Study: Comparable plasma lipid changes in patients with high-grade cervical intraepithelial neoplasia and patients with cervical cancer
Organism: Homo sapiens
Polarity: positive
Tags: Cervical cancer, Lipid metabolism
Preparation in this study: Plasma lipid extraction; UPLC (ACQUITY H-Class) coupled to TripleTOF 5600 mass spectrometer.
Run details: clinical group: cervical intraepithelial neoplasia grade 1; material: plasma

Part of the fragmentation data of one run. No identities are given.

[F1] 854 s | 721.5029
647.452	15
721.499	100
721.510	100

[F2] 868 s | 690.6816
690.421	8
690.495	12
690.503	16
690.521	27
690.529	16
690.536	19
690.633	20
690.644	24
690.655	91
690.662	47
690.677	100
690.685	83
690.692	67
690.711	35

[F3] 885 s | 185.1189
84.080	20
84.086	20
126.089	13
142.938	13
142.963	20
166.969	13
167.958	13
185.119	100

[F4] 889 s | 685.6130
468.403	11
685.609	83
685.620	100

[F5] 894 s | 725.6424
59.063	11
725.632	100
725.648	83

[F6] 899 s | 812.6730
672.614	6
795.619	6
795.727	6
812.671	90
812.679	100

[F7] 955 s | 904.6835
603.547	10
904.679	100
904.692	50

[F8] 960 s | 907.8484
605.563	5
907.837	63
907.850	66
907.858	100

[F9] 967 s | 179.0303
120.972	24
120.989	9
137.995	14
137.998	48
138.001	43
161.995	24
161.999	19
179.032	100

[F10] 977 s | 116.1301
72.083	4
74.098	100
88.114	3

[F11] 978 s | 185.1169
84.080	16
142.963	10
142.979	10
166.968	16
170.104	10
185.115	100

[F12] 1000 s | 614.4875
570.931	10
614.484	90
614.491	100

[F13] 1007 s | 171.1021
59.071	12
69.083	12
89.069	12
89.074	24
93.054	12
112.101	12
171.099	87
171.102	100

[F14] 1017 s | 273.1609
58.963	9
59.062	28
214.999	54
215.003	100
215.011	28
273.158	91

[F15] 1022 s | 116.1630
72.081	4
74.098	100

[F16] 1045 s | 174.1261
60.048	5
115.994	11
132.062	22
132.078	16
174.123	66
174.126	100
174.130	45

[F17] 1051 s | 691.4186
301.133	33
301.138	46
413.246	27
413.261	100
413.275	60
413.281	60
691.410	87
691.418	100
691.425	73

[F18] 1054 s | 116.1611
72.084	6
74.100	100

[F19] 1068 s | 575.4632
59.061	29
493.236	24
575.456	100
575.470	83

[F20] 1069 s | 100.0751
53.044	8
55.053	16
55.057	33
58.064	16
58.069	16
70.066	25
70.072	16
71.077	16
83.084	33
83.087	33
83.091	25
85.087	16
100.072	58
100.077	100

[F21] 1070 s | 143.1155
55.060	5
59.065	5
84.080	28
97.061	5
100.110	5
100.960	5
101.010	5
101.041	5
101.108	17
101.954	11
143.112	33
143.117	100

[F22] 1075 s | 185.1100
58.069	8
59.066	8
93.055	15
105.030	8
109.097	8
143.078	15
185.111	100

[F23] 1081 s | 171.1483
59.069	4
72.049	7
89.069	7
89.075	11
125.098	7
171.149	100

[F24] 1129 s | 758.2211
138.050	5
674.268	11
739.896	5
740.735	5
758.218	72
758.229	100

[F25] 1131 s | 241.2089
180.975	55
185.129	45
241.205	100
241.209	55

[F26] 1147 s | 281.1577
149.023	61
150.024	94
150.027	94
151.027	94
206.087	48
207.089	76
221.135	36
236.934	61
281.156	100
281.160	94
